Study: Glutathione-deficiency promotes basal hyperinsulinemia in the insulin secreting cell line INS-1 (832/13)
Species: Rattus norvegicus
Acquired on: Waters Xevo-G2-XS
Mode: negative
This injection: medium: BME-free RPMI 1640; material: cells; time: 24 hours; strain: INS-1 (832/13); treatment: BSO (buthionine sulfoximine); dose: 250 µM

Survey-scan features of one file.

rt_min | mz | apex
5.07 | 440.998 | 1.2e5
5.07 | 1015.023 | 1.1e5
5.07 | 701.292 | 1.0e5
5.07 | 619.271 | 9.3e4
5.08 | 619.021 | 2.4e6
5.11 | 306.027 | 3.4e5
5.12 | 469.426 | 1.8e5
5.13 | 305.023 | 5.4e6
5.13 | 715.311 | 6.5e5
5.13 | 469.248 | 4.3e5
5.13 | 387.225 | 3.9e5
5.13 | 1149.020 | 3.4e5
5.13 | 387.387 | 1.7e5
5.13 | 551.573 | 1.3e5
5.13 | 469.528 | 9.0e4
5.13 | 470.033 | 7.4e5
5.14 | 388.029 | 5.9e5
5.16 | 469.030 | 8.4e6
5.16 | 551.148 | 1.5e5
5.16 | 633.615 | 1.3e5
5.16 | 633.159 | 1.2e5
5.16 | 715.042 | 1.1e7
5.17 | 635.040 | 2.8e5
5.19 | 799.049 | 2.4e5
5.19 | 961.052 | 3.5e6
5.19 | 551.270 | 5.9e5
5.19 | 717.044 | 3.8e5
5.19 | 1045.061 | 1.3e5
5.19 | 471.033 | 1.1e5
5.20 | 551.034 | 1.0e7
5.20 | 947.035 | 7.8e5
5.20 | 1111.043 | 4.3e5
5.20 | 633.038 | 1.0e7
5.20 | 387.027 | 7.7e6
5.20 | 879.048 | 4.1e6
5.20 | 551.462 | 2.1e5
5.20 | 715.531 | 2.1e5
5.20 | 633.499 | 2.0e5
5.21 | 1029.039 | 5.7e5
5.21 | 633.290 | 5.6e5
5.21 | 1193.046 | 3.2e5
5.21 | 715.654 | 1.3e5
5.21 | 715.166 | 1.1e5
5.21 | 797.045 | 6.3e6
5.21 | 1043.057 | 2.4e6
5.21 | 1125.058 | 1.6e6
5.21 | 962.055 | 6.1e5
5.21 | 797.329 | 2.7e5
5.21 | 879.346 | 1.9e5
5.21 | 961.364 | 1.4e5
5.21 | 1043.379 | 8.7e4
5.24 | 305.340 | 1.2e5
5.25 | 1067.017 | 4.6e5
5.26 | 985.013 | 4.8e5
5.26 | 903.009 | 4.7e5
5.26 | 821.005 | 4.2e5
5.26 | 970.998 | 1.6e5
5.26 | 1053.000 | 1.5e5
5.27 | 739.001 | 3.5e5
5.27 | 656.996 | 2.5e5
5.27 | 888.993 | 1.5e5
5.27 | 141.016 | 2.2e6
5.27 | 574.994 | 1.3e5
5.27 | 806.988 | 1.3e5
5.28 | 724.986 | 1.2e5
5.29 | 127.001 | 1.8e5
5.34 | 281.106 | 1.8e5
5.34 | 251.097 | 1.0e5
5.42 | 237.090 | 5.7e5
5.49 | 200.053 | 1.5e5
5.50 | 259.090 | 9.4e5
5.50 | 118.049 | 4.0e5
5.54 | 245.044 | 1.5e6
5.56 | 196.028 | 1.6e5
5.56 | 124.006 | 1.2e5
5.56 | 286.061 | 2.0e6
5.59 | 172.035 | 1.3e5
5.59 | 367.060 | 1.2e5
5.63 | 195.052 | 1.5e6
5.67 | 216.097 | 3.5e5
5.74 | 286.061 | 3.0e6
5.74 | 166.017 | 1.3e6
5.74 | 368.062 | 8.9e4
5.75 | 595.112 | 5.7e5
5.79 | 193.063 | 1.2e5
5.82 | 405.141 | 8.4e4
5.84 | 313.113 | 2.5e6
5.84 | 265.083 | 5.0e5
5.84 | 237.090 | 4.6e5
5.84 | 109.039 | 1.3e5
5.85 | 145.063 | 3.1e6
5.85 | 127.051 | 1.4e6
5.85 | 128.036 | 3.4e5
5.89 | 272.086 | 1.0e5
5.92 | 299.096 | 9.6e4
5.93 | 322.112 | 1.2e5
5.93 | 154.060 | 1.5e5
5.95 | 358.123 | 1.1e5
5.98 | 190.071 | 1.2e5
5.98 | 122.072 | 1.8e5
6.01 | 313.113 | 1.2e5
6.01 | 423.166 | 1.5e5
6.02 | 272.086 | 1.3e5
6.02 | 361.137 | 9.4e4
6.03 | 242.082 | 2.8e6
6.03 | 316.116 | 1.7e6
6.03 | 302.099 | 3.2e5
6.03 | 428.108 | 1.6e5
6.03 | 256.096 | 1.5e5
6.03 | 171.006 | 1.2e5
6.04 | 280.105 | 1.4e6
6.05 | 160.061 | 5.1e5
6.06 | 343.110 | 1.2e5
6.11 | 419.184 | 1.1e5
6.15 | 179.055 | 2.9e5
6.15 | 237.090 | 2.2e5
6.17 | 378.153 | 2.8e5
6.20 | 214.049 | 2.5e6
6.20 | 451.087 | 5.3e5
6.20 | 925.166 | 9.7e4
6.20 | 688.125 | 9.2e4
6.30 | 591.247 | 1.5e5
6.30 | 416.144 | 1.2e5
6.30 | 590.241 | 1.1e5
6.30 | 499.216 | 1.0e5
6.31 | 413.171 | 3.2e5
6.31 | 145.061 | 2.2e5
6.31 | 412.167 | 1.6e5
6.31 | 353.150 | 1.4e5
6.31 | 389.126 | 8.5e4
6.31 | 217.082 | 1.7e5
6.32 | 266.087 | 2.8e5
6.36 | 288.091 | 6.3e5
6.36 | 287.094 | 1.1e5
6.37 | 128.034 | 2.2e6
6.37 | 102.055 | 8.6e5
6.37 | 315.082 | 3.4e5
6.37 | 146.272 | 9.9e4
6.38 | 146.049 | 3.6e6
6.38 | 147.048 | 3.5e5
6.39 | 445.157 | 7.5e5
6.39 | 308.101 | 1.6e6
6.39 | 188.058 | 4.2e5
6.39 | 264.110 | 1.7e5
6.39 | 170.046 | 1.5e5
6.40 | 307.116 | 2.2e6
6.40 | 187.071 | 8.5e5
6.40 | 180.085 | 1.0e5
6.40 | 545.215 | 9.2e4
6.40 | 399.108 | 1.2e5
6.42 | 231.063 | 5.2e5
6.46 | 294.082 | 1.4e5
6.46 | 261.071 | 3.8e5
6.47 | 132.030 | 2.2e6
6.47 | 88.039 | 2.5e5
6.47 | 287.049 | 2.0e5
6.47 | 531.240 | 1.0e5
6.50 | 387.046 | 1.0e5
6.53 | 376.102 | 1.5e6
6.53 | 308.992 | 1.1e5
6.54 | 133.014 | 8.1e5
6.54 | 115.002 | 2.2e5
6.56 | 256.060 | 9.0e4
6.61 | 352.996 | 1.2e5
6.63 | 463.174 | 1.1e5
6.68 | 290.088 | 1.8e5
6.69 | 308.097 | 1.5e6
6.70 | 146.045 | 1.3e5
6.81 | 132.029 | 8.4e4
6.87 | 294.082 | 2.9e5
6.88 | 346.056 | 2.5e5
6.88 | 412.032 | 9.7e4
6.94 | 463.174 | 2.5e5
6.95 | 239.017 | 2.2e5
6.96 | 440.132 | 1.0e6
6.97 | 477.190 | 8.7e4
6.98 | 174.935 | 2.6e5
7.00 | 96.961 | 2.0e6
7.00 | 194.926 | 4.2e5
7.00 | 558.065 | 4.1e5
7.00 | 98.956 | 1.5e5
7.00 | 638.021 | 1.4e5
7.00 | 540.054 | 1.2e6
7.04 | 302.534 | 3.5e5
7.04 | 563.068 | 8.5e4
7.05 | 606.323 | 1.3e6
7.05 | 684.052 | 3.7e5
7.05 | 606.641 | 2.8e5
7.05 | 628.058 | 2.3e5
7.05 | 607.655 | 1.4e5
7.05 | 607.537 | 1.2e5
7.05 | 607.812 | 1.1e5
7.05 | 606.080 | 5.3e6
7.05 | 402.996 | 9.4e5
7.05 | 300.039 | 9.3e5
7.05 | 606.444 | 2.2e5
7.05 | 503.118 | 1.2e5
7.07 | 238.891 | 1.4e6
7.09 | 420.995 | 2.0e6
7.09 | 421.201 | 9.8e4
